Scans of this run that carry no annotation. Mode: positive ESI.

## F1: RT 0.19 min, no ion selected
703.7	19
706.6	22
718.6	16
731.9	24
732.3	32
732.7	36
733.6	20
734.4	30
746.5	19
758.6	19
760.2	56
760.6	100
761.5	20
761.7	20

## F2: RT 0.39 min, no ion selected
731.9	41
732.4	91
733.2	28
733.5	34
733.8	29
734.3	36
734.7	32
758.5	44
760.1	81
760.3	83
760.6	100
761.7	39
786.4	36
786.7	35

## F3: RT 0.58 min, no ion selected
706.4	21
706.7	22
732.3	20
732.7	24
746.4	25
746.7	24
758.3	42
758.7	39
760.3	95
760.7	100
761.4	36
761.8	26
786.2	21
786.6	31

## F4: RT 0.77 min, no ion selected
706.5	13
732.1	25
732.6	44
733.4	15
733.8	15
734.3	19
734.7	16
758.4	18
758.7	19
760.5	100
761.3	31
761.7	33
786.2	14
786.7	24

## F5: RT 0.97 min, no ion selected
732.1	33
732.5	48
734.5	18
746.6	15
758.0	20
758.5	40
759.3	15
759.6	17
760.2	83
760.6	100
761.5	42
762.6	19
786.4	33
786.7	35

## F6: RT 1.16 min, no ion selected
732.3	51
732.6	51
733.5	26
734.1	21
734.6	25
746.6	18
758.5	35
760.1	51
760.6	100
761.4	37
761.7	44
786.3	29
786.7	40
787.4	19

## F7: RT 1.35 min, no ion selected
703.1	34
703.5	44
703.8	46
704.4	39
706.3	42
706.7	36
732.1	53
732.5	84
732.8	72
733.6	36
734.6	37
760.5	100
761.6	48
786.5	63

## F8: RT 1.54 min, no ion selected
732.3	50
732.7	46
733.5	25
733.8	24
734.6	28
746.6	21
758.6	26
760.4	100
760.7	95
761.4	50
761.7	52
762.4	23
762.8	20
786.5	22

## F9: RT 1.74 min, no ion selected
703.6	27
706.2	29
706.5	31
706.7	26
732.6	83
733.5	32
733.8	28
734.1	28
734.3	34
734.6	39
760.4	100
760.8	91
761.4	46
761.7	40

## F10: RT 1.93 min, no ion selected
704.6	16
732.4	51
732.7	50
733.6	16
746.7	21
758.1	38
758.6	69
759.5	18
760.1	79
760.4	100
760.7	91
761.4	39
761.8	37
787.7	18

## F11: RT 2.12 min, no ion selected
704.6	14
732.0	15
732.4	34
732.6	34
733.3	10
758.5	13
758.8	13
759.4	11
759.6	14
760.2	74
760.6	100
761.2	16
761.5	23
761.8	17

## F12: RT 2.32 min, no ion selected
703.1	15
703.4	18
703.7	20
703.9	18
704.6	14
734.1	45
734.6	100
735.2	37
735.4	53
735.7	48
760.8	34
761.4	20
761.7	19
762.6	17

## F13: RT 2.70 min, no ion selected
720.5	47
720.8	39
732.4	73
732.7	67
758.5	54
758.8	45
760.3	100
760.7	76
761.4	39
761.7	41
786.2	60
786.4	61
786.6	65
786.8	47

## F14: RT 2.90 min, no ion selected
718.6	18
720.6	18
732.3	75
732.7	84
733.3	25
733.7	35
734.2	31
734.6	41
758.3	25
758.6	37
760.4	89
760.8	100
761.4	45
761.8	42

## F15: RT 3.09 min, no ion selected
703.5	39
706.4	34
732.1	35
732.5	45
734.5	35
758.3	35
758.6	46
760.1	66
760.4	95
760.6	100
760.8	83
761.4	43
761.7	35
786.5	62

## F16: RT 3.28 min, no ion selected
704.6	26
706.4	25
732.0	55
732.4	75
732.7	74
733.6	37
734.5	39
758.5	30
760.4	100
761.3	47
761.5	44
761.7	40
786.2	37
786.6	49

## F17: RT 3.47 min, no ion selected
706.5	13
720.6	10
732.2	19
732.6	32
732.8	27
733.3	14
733.6	12
734.3	11
734.7	13
758.2	10
758.6	18
760.6	100
761.1	16
761.6	26

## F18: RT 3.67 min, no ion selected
703.6	25
732.0	43
732.3	100
732.6	86
732.8	75
733.3	43
733.7	48
734.2	28
734.6	33
760.2	62
760.4	60
760.6	70
761.7	42
786.6	35

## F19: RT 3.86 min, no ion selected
703.6	68
704.4	37
732.1	61
732.3	79
732.6	68
733.5	41
734.3	34
734.7	35
746.5	35
758.5	40
760.1	35
760.5	82
786.3	100
786.6	46

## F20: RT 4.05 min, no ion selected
706.3	32
706.5	37
732.3	100
732.7	71
733.6	33
734.5	38
746.3	36
746.6	48
758.7	22
760.5	24
760.8	36
786.1	31
786.3	38
786.7	66

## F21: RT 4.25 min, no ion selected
703.4	18
703.8	16
732.1	38
732.5	49
734.3	16
734.5	21
734.7	23
746.6	16
758.6	26
759.8	19
760.3	97
760.6	100
761.7	20
786.6	28

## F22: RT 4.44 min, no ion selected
703.2	17
703.6	24
703.7	25
704.6	19
732.4	17
732.7	22
746.5	30
746.8	30
758.5	34
758.8	30
760.6	100
761.6	23
761.9	21
762.4	20

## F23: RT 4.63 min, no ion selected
703.5	38
720.5	29
732.4	69
732.8	70
733.7	39
734.1	33
734.6	58
758.1	32
758.5	54
760.1	73
760.3	79
760.6	100
761.6	24
786.5	41

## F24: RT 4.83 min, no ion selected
703.1	41
703.3	49
703.6	56
706.5	36
706.7	38
731.9	37
732.5	100
734.6	41
758.7	38
760.2	54
760.4	55
760.7	62
786.5	41
786.7	39

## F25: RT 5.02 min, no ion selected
703.2	14
703.6	18
704.2	13
704.6	15
706.5	19
706.8	15
732.2	13
732.6	17
758.6	19
759.6	13
760.1	78
760.6	100
761.5	42
762.5	15

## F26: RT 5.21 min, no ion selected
704.3	29
704.7	37
706.3	28
732.1	92
732.6	100
733.6	32
734.6	63
760.5	77
760.8	72
761.2	29
761.5	46
761.7	48
786.2	46
786.5	57

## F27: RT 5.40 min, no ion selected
732.1	77
732.4	100
732.6	95
733.5	16
760.2	20
760.6	23
786.6	34
786.8	33
787.3	16
787.6	25
788.3	16
788.6	27
808.6	18
808.8	17

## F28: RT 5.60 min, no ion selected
732.1	60
732.5	100
733.5	29
734.4	37
734.7	34
758.4	19
760.5	31
760.8	27
761.6	24
786.3	27
786.5	31
786.7	36
787.4	17
787.7	17

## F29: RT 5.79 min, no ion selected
718.2	26
718.5	43
718.7	44
730.2	54
730.5	81
732.2	100
732.6	82
733.6	43
734.0	30
734.3	45
734.7	45
760.4	56
760.8	53
761.6	28

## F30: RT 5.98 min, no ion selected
720.1	17
720.6	50
721.6	33
730.6	100
782.5	33
782.9	50
784.1	33
784.7	83
786.3	50
786.9	33
810.8	83
811.3	50
811.5	33
812.8	50

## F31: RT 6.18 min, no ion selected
706.7	67
719.7	83
747.5	33
762.9	33
763.5	33
763.7	33
785.1	100
785.3	50
785.7	33
786.0	67
786.3	100
787.3	50
790.5	33
809.5	50

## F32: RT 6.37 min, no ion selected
718.3	39
718.5	62
718.8	70
719.6	38
720.2	48
720.6	45
746.4	33
746.6	48
747.3	27
747.5	33
747.8	39
760.4	64
760.8	100
761.5	34

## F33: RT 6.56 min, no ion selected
732.0	37
732.3	34
732.6	100
733.6	34
734.3	20
734.6	23
735.6	43
760.4	37
760.7	40
785.9	40
786.3	57
786.6	97
787.3	54
787.6	37

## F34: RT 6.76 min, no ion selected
716.7	50
717.1	30
718.7	100
719.0	40
721.7	60
722.6	30
732.3	60
732.7	50
746.7	30
748.6	30
748.8	60
749.0	40
786.5	30
787.7	40

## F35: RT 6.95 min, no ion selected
720.6	40
732.6	100
734.5	40
734.7	40
747.5	40
760.1	100
760.4	70
760.7	70
761.2	50
761.4	60
761.8	50
770.6	50
770.8	60
879.0	50

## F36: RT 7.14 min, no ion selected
720.3	16
720.5	14
720.8	15
730.6	20
732.8	100
733.2	37
733.4	78
733.6	79
733.8	44
734.4	23
734.6	31
742.3	15
744.3	16
744.7	12

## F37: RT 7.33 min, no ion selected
745.9	7
746.3	7
759.6	8
760.4	100
760.7	76
761.1	28
761.4	30
761.6	19
761.9	14
762.8	8
815.5	10
815.8	9
816.1	10
816.4	11

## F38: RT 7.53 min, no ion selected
701.1	23
706.7	15
727.9	23
756.5	15
758.6	42
760.5	100
760.8	65
761.8	38
762.0	27
762.2	19
762.5	81
762.7	35
762.9	42
784.3	15

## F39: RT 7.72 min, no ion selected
703.3	27
703.5	33
703.7	27
704.0	12
706.3	15
706.6	27
707.8	15
759.7	18
760.0	64
760.3	94
760.7	100
761.3	33
761.9	27
772.3	21

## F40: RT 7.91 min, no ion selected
731.9	27
732.2	40
732.4	73
732.6	87
734.8	80
735.5	33
749.8	27
756.5	27
758.6	47
796.3	80
796.5	100
828.9	27
851.9	33
853.8	40

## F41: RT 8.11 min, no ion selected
732.5	100
732.7	49
733.5	13
734.0	17
734.4	38
734.6	23
734.8	30
735.5	11
760.1	25
760.6	36
760.8	17
761.2	17
761.4	23
762.5	25

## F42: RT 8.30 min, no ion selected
733.6	22
734.6	100
761.4	83
761.6	89
761.8	50
762.9	17
768.7	28
769.1	22
785.3	17
786.3	22
787.7	28
831.9	28
879.4	50
879.9	33

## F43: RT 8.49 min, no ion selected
718.5	100

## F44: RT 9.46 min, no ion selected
716.2	100

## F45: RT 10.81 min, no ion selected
703.6	12
718.5	13
732.2	36
732.6	38
734.7	13
746.3	11
746.7	14
758.4	23
758.8	21
759.4	12
760.3	89
760.7	100
761.3	22
761.6	25

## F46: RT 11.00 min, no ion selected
732.6	28
734.7	15
746.6	15
758.1	23
758.4	47
758.7	54
759.3	18
759.5	21
760.3	94
760.7	100
761.5	16
786.1	17
786.3	25
786.6	30

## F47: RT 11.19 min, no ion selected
706.6	17
718.6	18
732.0	26
732.5	47
746.5	22
746.8	18
758.3	19
758.6	24
760.1	54
760.6	100
761.2	31
761.4	37
761.6	44
761.8	43

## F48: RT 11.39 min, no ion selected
732.2	30
732.4	36
732.6	39
732.8	35
733.8	29
734.5	29
760.6	100
761.3	41
761.6	51
786.2	60
786.4	41
786.7	42
787.5	39
787.8	37

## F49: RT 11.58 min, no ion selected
732.1	50
732.6	87
733.7	41
734.1	43
734.6	64
758.2	44
758.6	44
760.2	55
760.7	94
761.7	48
786.1	56
786.6	100
787.3	43
787.7	43

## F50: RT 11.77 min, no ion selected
706.5	19
732.3	22
732.6	23
732.8	22
734.3	17
734.6	23
746.7	17
758.5	18
758.7	19
760.5	100
761.2	36
761.6	44
786.4	17
786.7	19

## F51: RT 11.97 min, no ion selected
704.5	33
732.1	79
732.3	100
732.6	93
732.8	82
734.6	44
734.8	40
758.2	42
758.4	33
760.7	51
761.6	76
786.1	33
786.4	52
786.7	53

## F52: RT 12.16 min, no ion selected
732.1	69
732.4	80
732.6	85
734.6	73
746.5	57
746.7	55
758.5	100
759.9	73
760.2	85
760.4	69
760.8	91
761.2	73
761.6	71
786.4	51

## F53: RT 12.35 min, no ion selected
732.5	76
733.6	22
734.7	20
746.6	19
746.8	20
760.6	55
761.2	26
761.6	33
761.8	30
784.8	20
786.0	44
786.5	100
787.2	24
787.6	26

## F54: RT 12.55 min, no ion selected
703.2	41
703.5	56
703.8	50
706.2	47
720.5	47
732.2	57
732.6	73
734.2	46
734.6	63
760.4	100
761.6	45
786.2	54
786.4	55
786.7	62

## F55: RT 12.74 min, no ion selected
703.8	29
706.3	59
706.6	70
707.3	35
707.6	33
760.2	49
760.6	100
786.4	93
786.7	95
787.1	35
787.4	42
787.7	45
787.9	32
788.5	29

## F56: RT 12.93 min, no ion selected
703.5	18
706.0	13
706.5	19
706.7	16
758.3	20
758.6	25
759.4	14
760.1	53
760.4	97
760.7	100
761.3	25
761.5	27
761.8	23
786.5	24

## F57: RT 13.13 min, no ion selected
718.6	26
720.7	25
732.1	65
732.6	82
733.2	27
733.6	37
734.1	25
734.5	28
734.8	28
746.5	26
758.2	24
758.4	25
760.5	100
761.6	51

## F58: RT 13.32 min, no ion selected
703.5	69
704.0	45
704.3	53
704.6	52
706.5	45
706.8	44
732.1	58
732.4	65
733.6	49
758.4	46
760.5	100
760.8	77
761.4	43
761.7	45

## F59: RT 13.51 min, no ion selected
732.5	100
733.3	26
733.5	27
734.2	17
734.6	30
746.3	25
758.3	41
758.6	40
760.1	37
760.3	49
760.7	41
761.6	36
786.6	50
787.6	17

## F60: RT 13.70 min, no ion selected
732.0	31
732.3	52
732.5	50
732.8	40
733.6	21
734.6	32
758.2	21
758.6	27
760.1	63
760.6	100
761.3	28
761.6	34
786.2	20
786.6	24

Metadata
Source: Homo sapiens
Instrument: SCIEX QTRAP 6500
This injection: medium: DMEM with 10% FBS; strain: U2OS; treatment: untreated control; material: total mitochondria; genotype: wild type
Data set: Lipidomics analyses in model membranes, isolated mitochondria and cellular systems to study how the local lipid environment affects BAX and BAK function during apoptosis.
